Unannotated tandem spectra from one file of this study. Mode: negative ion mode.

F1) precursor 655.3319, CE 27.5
{"ions": [[59.0125,100],[78.9578,8],[141.0159,67],[152.9949,4]]}

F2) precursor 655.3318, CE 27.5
{"ions": [[59.0125,100],[141.0160,62],[275.0611,8],[535.2758,7]]}

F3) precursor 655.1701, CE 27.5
{"ions": [[59.0125,8],[71.0126,5],[79.9560,4],[96.9588,100],[101.0231,4],[107.0492,5],[123.0439,7],[133.0285,16],[147.0806,5],[151.0392,7],[165.0548,13],[193.0498,8],[655.1696,83]]}

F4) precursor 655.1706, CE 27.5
{"ions": [[59.0126,6],[71.0125,5],[79.9561,5],[96.9589,100],[123.0442,4],[133.0286,10],[165.0550,7],[193.0501,6],[655.1700,64]]}

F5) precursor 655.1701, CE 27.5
{"ions": [[59.0125,8],[71.0126,5],[79.9560,4],[96.9588,100],[101.0231,4],[107.0492,5],[123.0439,7],[133.0285,16],[147.0806,5],[151.0392,7],[165.0548,13],[193.0498,8],[655.1696,83]]}

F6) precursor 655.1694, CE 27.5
{"ions": [[96.9588,100],[655.1677,6]]}

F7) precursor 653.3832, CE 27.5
{"ions": [[80.9640,7],[197.0215,10],[455.3528,100],[456.3558,16],[577.2689,10],[653.3826,27]]}

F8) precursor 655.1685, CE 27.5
{"ions": [[59.0125,7],[71.0125,5],[79.9560,7],[96.9588,100],[107.0492,4],[123.0440,5],[133.0284,13],[151.0392,5],[165.0549,10],[193.0498,7],[655.1699,68]]}

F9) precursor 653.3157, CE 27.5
{"ions": [[59.0125,100],[80.9639,5],[141.0159,62],[171.9450,6],[275.0619,5],[577.2676,11]]}

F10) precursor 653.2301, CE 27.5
{"ions": [[59.0125,42],[71.0125,8],[73.0282,6],[89.0231,7],[96.9589,4],[101.0232,7],[113.0231,5],[139.1119,21],[181.1226,11],[183.1019,22],[199.1333,6],[225.1126,10],[227.1281,6],[243.1234,100],[244.1271,6],[285.1347,5],[287.1499,18],[405.1762,7],[447.1868,28]]}

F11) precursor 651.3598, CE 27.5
{"ions": [[59.0125,8],[87.0439,72],[101.0596,100],[291.1801,7]]}

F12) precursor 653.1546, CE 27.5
{"ions": [[96.9589,100],[133.0286,8],[165.0549,6],[193.0499,5],[653.1547,77]]}

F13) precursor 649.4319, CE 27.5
{"ions": [[59.0125,100],[78.9576,4]]}

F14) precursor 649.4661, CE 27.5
{"ions": [[78.9577,4],[125.0962,7],[127.1117,9],[141.0910,8],[155.1067,4],[165.0900,4],[171.1018,10],[181.0834,4],[183.0997,7],[193.0839,40],[195.0996,6],[201.1125,54],[223.0947,77],[227.0901,5],[241.0925,12],[267.0851,6],[277.2172,6],[295.2274,5],[313.2383,100],[314.2415,8],[317.2092,20],[335.2202,76],[336.2232,6],[379.2107,7],[649.4623,24]]}

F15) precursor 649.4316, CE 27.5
{"ions": [[59.0125,100]]}

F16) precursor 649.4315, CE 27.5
{"ions": [[59.0125,100]]}

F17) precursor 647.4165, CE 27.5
{"ions": [[57.0332,10],[71.0126,4],[85.0282,60],[95.0125,3],[113.0233,47],[647.4165,100]]}

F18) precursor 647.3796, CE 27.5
{"ions": [[57.0332,5],[59.0125,3],[71.0125,6],[72.9918,3],[75.0074,25],[85.0282,29],[87.0076,3],[95.0125,2],[99.0076,3],[113.0232,19],[116.0103,3],[157.0130,1],[453.3369,1],[647.3795,100]]}

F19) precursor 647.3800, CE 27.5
{"ions": [[57.0332,6],[59.0125,3],[71.0125,8],[72.9918,3],[75.0074,32],[85.0282,34],[87.0074,3],[95.0126,3],[96.9590,2],[99.0075,3],[113.0232,22],[116.0104,3],[157.0132,2],[647.3793,100]]}

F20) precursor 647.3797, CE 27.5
{"ions": [[57.0333,6],[59.0126,2],[71.0126,6],[72.9918,3],[75.0074,31],[85.0282,33],[87.0073,3],[95.0125,2],[99.0075,3],[113.0232,22],[116.0105,3],[117.0182,1],[157.0131,2],[423.3284,3],[647.3795,100]]}

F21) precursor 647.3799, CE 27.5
{"ions": [[55.0176,1],[57.0332,4],[59.0126,4],[71.0125,5],[72.9917,3],[73.0279,1],[75.0074,26],[85.0282,24],[87.0074,2],[95.0126,2],[99.0073,1],[112.0155,1],[113.0232,12],[115.0025,1],[116.0102,1],[116.9274,5],[116.9714,4],[117.0181,1],[157.0131,1],[217.0018,1],[453.3373,2],[471.3475,3],[525.3575,1],[647.3795,100]]}

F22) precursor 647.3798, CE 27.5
{"ions": [[57.0333,5],[59.0126,5],[71.0126,6],[72.9918,2],[75.0075,23],[78.9576,1],[85.0282,29],[87.0076,4],[95.0126,2],[96.9590,5],[99.0076,2],[109.0648,2],[113.0232,19],[116.0102,3],[117.0181,1],[157.0134,2],[423.3286,2],[647.3797,100]]}

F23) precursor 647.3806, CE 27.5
{"ions": [[55.0177,2],[57.0333,5],[59.0124,2],[71.0125,6],[72.9918,2],[75.0075,27],[85.0283,28],[87.0076,3],[95.0127,2],[96.9588,1],[99.0076,2],[113.0233,19],[116.0106,3],[157.0133,2],[471.3463,2],[647.3799,100]]}

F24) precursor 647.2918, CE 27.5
{"ions": [[59.0125,27],[71.0125,16],[73.0281,4],[85.0282,9],[89.0232,5],[101.0232,9],[113.0232,8],[183.0443,5],[227.0342,5],[255.0295,52],[256.0336,5],[283.0246,100],[284.0284,10],[285.0403,31],[430.0899,30],[431.0972,18],[543.2807,22],[561.2909,18]]}

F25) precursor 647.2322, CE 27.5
{"ions": [[59.0125,29],[96.9588,5],[227.1283,23],[269.1395,8],[287.1499,100],[288.1526,5],[449.2027,45]]}

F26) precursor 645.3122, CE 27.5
{"ions": [[59.0125,100],[71.0125,25],[73.0282,5],[85.0282,11],[89.0231,6],[101.0232,11],[113.0233,17],[125.0235,5],[525.2701,12],[543.2809,47],[544.2842,7],[561.2913,14],[585.2908,4],[603.3018,7]]}

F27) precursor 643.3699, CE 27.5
{"ions": [[59.0125,92],[71.0124,9],[89.0232,10],[101.0231,6],[113.0233,5],[161.0441,5],[183.1382,6],[195.1381,8],[213.1489,100],[214.1525,6],[387.2020,10]]}

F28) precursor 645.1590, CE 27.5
{"ions": [[59.0125,17],[71.0125,16],[85.0283,5],[89.0231,20],[96.9590,6],[101.0232,9],[106.0413,7],[107.0490,20],[108.0204,5],[113.0233,12],[119.0338,9],[123.0437,5],[133.0283,23],[143.0339,7],[147.0440,4],[151.0390,73],[161.0445,8],[161.0595,4],[165.0548,27],[175.0391,100],[176.0428,5],[179.0553,35],[193.0497,43],[205.0498,12],[217.0500,11],[223.0606,37],[235.0598,5],[253.0714,58],[313.0928,30],[331.1030,5]]}

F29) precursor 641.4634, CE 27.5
{"ions": [[78.9577,3],[99.0803,6],[127.1120,3],[171.1019,8],[181.1226,2],[183.1384,10],[193.1229,4],[209.1175,3],[211.1334,62],[229.1441,27],[293.2126,4],[311.2227,9],[329.2332,60],[330.2369,4],[641.4613,100]]}

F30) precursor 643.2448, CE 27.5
{"ions": [[59.0125,100],[71.0124,11],[85.0282,4],[89.0233,4],[96.9591,5],[101.0232,13],[113.0234,6],[201.1127,10],[209.1173,8],[235.1188,16],[277.1283,5],[397.1366,5],[415.1444,5]]}

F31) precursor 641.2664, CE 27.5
{"ions": [[57.0331,1],[59.0125,18],[70.9153,3],[71.0125,10],[73.0281,3],[85.0283,2],[87.0074,2],[89.0234,6],[96.9589,3],[97.0282,2],[99.0074,11],[99.0805,1],[101.0233,7],[110.0358,1],[113.0231,4],[119.0337,2],[125.0959,2],[145.0857,3],[163.1121,5],[165.0179,3],[171.1017,2],[179.0547,2],[181.1227,10],[195.0658,2],[199.1333,7],[207.1021,23],[225.0783,2],[225.1126,30],[226.1155,2],[243.1236,20],[307.1399,11],[397.1363,2],[533.1960,1],[623.2541,2],[641.2660,100]]}

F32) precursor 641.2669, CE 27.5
{"ions": [[59.0125,89],[71.0125,28],[73.0282,11],[83.0127,6],[89.0233,16],[96.9588,32],[99.0805,9],[101.0234,13],[113.0233,9],[119.0339,9],[135.0438,5],[145.0858,32],[149.0235,6],[151.0033,4],[165.0550,5],[179.0560,4],[191.0549,8],[195.0650,7],[225.1125,6],[243.0241,6],[270.0175,8],[271.0200,7],[272.0245,6],[307.1397,100],[308.1454,8],[313.0343,29],[314.0399,22],[315.0408,29],[329.1389,11],[444.8872,6],[572.2133,5],[641.2656,16]]}

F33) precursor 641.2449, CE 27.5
{"ions": [[59.0125,41],[71.0125,16],[73.0280,5],[85.0282,8],[89.0231,5],[96.9589,17],[101.0233,10],[113.0231,7],[137.0233,16],[163.0396,10],[165.0185,100],[179.0341,30],[180.0420,57],[194.0575,6],[195.0656,69],[196.0724,6],[210.0525,10],[211.0968,6],[225.0765,49],[355.1394,19],[373.1501,7],[389.1585,5],[415.1582,5],[533.2028,55],[534.2020,6],[551.2133,19],[593.2239,20],[641.2407,9]]}

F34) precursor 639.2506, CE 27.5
{"ions": [[59.0125,100],[71.0126,74],[72.9918,7],[73.0283,35],[83.0127,11],[85.0283,15],[87.0079,6],[89.0231,49],[95.0127,8],[96.9589,37],[101.0231,54],[109.0283,11],[113.0235,25],[119.0341,22],[161.0240,5],[165.0550,6],[179.0352,8],[179.0544,7],[195.0660,6],[197.1173,11],[211.1328,31],[223.0249,10],[253.0346,7],[283.0471,12],[373.1879,9],[391.1457,6],[391.1969,94],[392.1994,8],[415.1989,10],[433.2074,67],[434.2143,9],[457.2076,6],[535.2386,6],[595.2620,56],[596.2635,9],[639.2507,13]]}

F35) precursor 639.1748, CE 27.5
{"ions": [[59.0126,7],[79.9561,4],[96.9588,100],[106.0411,5],[107.0490,6],[113.0231,4],[123.0439,7],[133.0284,19],[151.0388,8],[165.0548,15],[193.0497,11],[639.1746,92]]}

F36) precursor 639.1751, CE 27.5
{"ions": [[59.0125,7],[96.9589,100],[106.0412,5],[107.0493,6],[123.0440,8],[133.0285,21],[151.0390,9],[165.0547,16],[193.0501,11],[639.1753,77]]}

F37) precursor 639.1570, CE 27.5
{"ions": [[96.9589,12],[109.0284,100],[137.0231,4],[181.0135,32],[300.0273,6],[307.0459,31],[315.0510,16]]}

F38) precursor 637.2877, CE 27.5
{"ions": [[71.0125,6],[78.9845,5],[79.9560,8],[80.9639,51],[94.9796,13],[148.9902,5],[152.9853,5],[164.9855,10],[225.0070,17],[299.0439,12],[555.2840,100],[556.2866,12]]}

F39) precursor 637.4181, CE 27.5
{"ions": [[78.9577,12],[116.0706,39],[129.1024,9],[130.0864,4],[140.0710,6],[144.1020,27],[152.9951,7],[153.1025,5],[182.1052,8],[210.1498,6],[225.1602,69],[226.1631,5],[255.2327,7],[325.2131,100],[326.2167,9],[343.2242,9],[424.2814,9],[442.2921,18]]}

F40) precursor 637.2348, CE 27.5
{"ions": [[59.0125,20],[71.0125,12],[73.0282,6],[89.0230,5],[96.9589,18],[101.0232,9],[113.0232,5],[165.1276,24],[183.1382,63],[227.1283,100],[228.1322,6],[251.1286,8],[293.1382,5],[389.1813,10],[431.1920,15]]}

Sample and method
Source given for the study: Taraxacum mongolicum
Mass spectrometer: Q Exactive
Project: Reference metabolome of Taraxacum mongolicum, several tissues, redundant spectra removed
